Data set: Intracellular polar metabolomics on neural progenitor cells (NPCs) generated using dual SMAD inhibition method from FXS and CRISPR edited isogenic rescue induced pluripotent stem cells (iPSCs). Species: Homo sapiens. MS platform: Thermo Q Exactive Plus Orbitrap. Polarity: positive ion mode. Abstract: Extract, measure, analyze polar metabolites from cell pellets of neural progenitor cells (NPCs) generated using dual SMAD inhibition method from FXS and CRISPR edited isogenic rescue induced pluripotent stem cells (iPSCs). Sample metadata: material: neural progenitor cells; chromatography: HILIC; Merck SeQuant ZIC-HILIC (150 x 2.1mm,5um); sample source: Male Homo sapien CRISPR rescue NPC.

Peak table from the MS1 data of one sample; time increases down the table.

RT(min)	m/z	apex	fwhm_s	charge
6.00	267.155	7.3e4	13	-
6.00	239.248	7.2e4	32	-
6.00	183.092	6.7e4	9	-
6.02	204.087	2.9e5	42	-
6.02	192.024	9.1e4	10	-
6.02	504.173	7.4e4	7	-
6.02	205.082	6.8e4	9	-
6.02	240.142	5.1e4	19	-
6.04	222.097	1.3e5	20	-
6.04	148.116	1.2e5	59	-
6.04	121.040	8.5e4	22	-
6.04	227.102	7.2e4	26	-
6.04	212.212	5.6e4	11	-
6.07	126.103	8.2e5	16	-
6.07	244.092	3.7e5	14	-
6.07	266.074	3.4e5	13	-
6.07	138.055	2.8e5	34	-
6.07	333.334	2.5e5	44	-
6.07	277.104	1.9e5	42	-
6.07	133.097	1.8e5	107	-
6.07	282.048	1.3e5	11	-
6.07	520.508	1.1e5	46	-
6.07	94.045	7.8e4	17	-
6.07	232.154	7.7e4	23	-
6.07	248.233	7.5e4	26	-
6.07	145.985	5.1e4	10	-
6.09	195.123	3.3e5	49	-
6.09	139.087	2.8e5	112	-
6.09	232.040	2.5e5	34	-
6.09	252.048	2.0e5	66	-
6.09	186.076	2.0e5	22	-
6.09	283.175	1.8e5	57	-
6.09	261.131	1.4e5	44	-
6.09	233.078	9.7e4	37	-
6.09	137.082	8.7e4	37	-
6.09	177.095	7.7e4	43	-
6.09	270.217	7.6e4	27	-
6.09	160.901	6.9e4	23	-
6.09	160.062	5.7e4	19	-
6.09	146.117	5.4e4	19	-
6.12	146.980	5.1e5	89	-
6.12	205.118	8.0e4	23	-
6.12	156.077	6.5e4	19	-
6.12	118.074	6.4e4	7	-
6.12	228.134	6.2e4	29	-
6.12	264.191	5.8e4	13	-
6.12	142.123	5.7e4	7	-
6.14	157.061	2.0e5	17	-
6.14	313.175	7.2e4	20	-
6.14	196.116	5.4e4	22	-
6.16	193.118	3.1e5	13	-
6.16	212.105	6.6e4	16	-
6.16	128.082	5.3e4	20	-
6.19	94.066	1.2e5	107	-
6.19	190.050	4.6e4	9	-
6.21	150.077	2.6e5	30	-
6.21	158.027	1.7e5	20	-
6.21	128.954	1.1e5	37	-
6.21	305.303	9.7e4	77	-
6.24	194.048	7.9e5	23	1
6.24	208.133	1.0e5	94	-
6.24	227.114	8.1e4	11	-
6.24	217.104	7.1e4	37	-
6.24	268.089	6.6e4	13	-
6.24	105.099	4.8e4	13	-
6.26	152.057	5.6e5	33	-
6.26	187.108	5.1e5	29	-
6.26	194.093	1.2e5	87	-
6.26	156.991	8.9e4	44	-
6.26	117.139	6.3e4	11	-
6.26	147.149	6.2e4	19	-
6.28	73.077	3.2e5	46	-
6.28	98.072	2.7e5	86	-
6.28	125.090	2.3e5	106	-
6.28	146.027	2.1e5	22	-
6.28	121.076	1.2e5	102	-
6.28	87.056	9.9e4	36	-
6.28	100.022	7.1e4	10	-
6.28	275.090	6.7e4	16	-
6.28	72.045	5.8e4	39	-
6.31	302.123	2.3e5	16	-
6.31	167.081	2.1e5	139	-
6.31	141.066	1.8e5	59	-
6.31	167.093	1.4e5	104	-
6.31	174.039	1.4e5	16	-
6.31	223.108	8.0e4	20	-
6.31	103.123	7.4e4	22	-
6.31	106.100	7.0e4	19	-
6.31	160.181	6.4e4	26	-
6.31	183.160	5.6e4	16	-
6.31	168.102	5.1e4	11	-
6.33	143.118	2.0e5	19	-
6.33	91.055	1.6e5	13	-
6.33	207.017	9.1e4	14	-
6.33	161.071	7.9e4	24	-
6.33	154.053	7.3e4	16	-
6.33	96.064	7.3e4	46	-
6.36	112.087	5.0e5	100	-
6.36	137.071	2.3e5	137	-
6.36	148.087	8.4e4	33	-
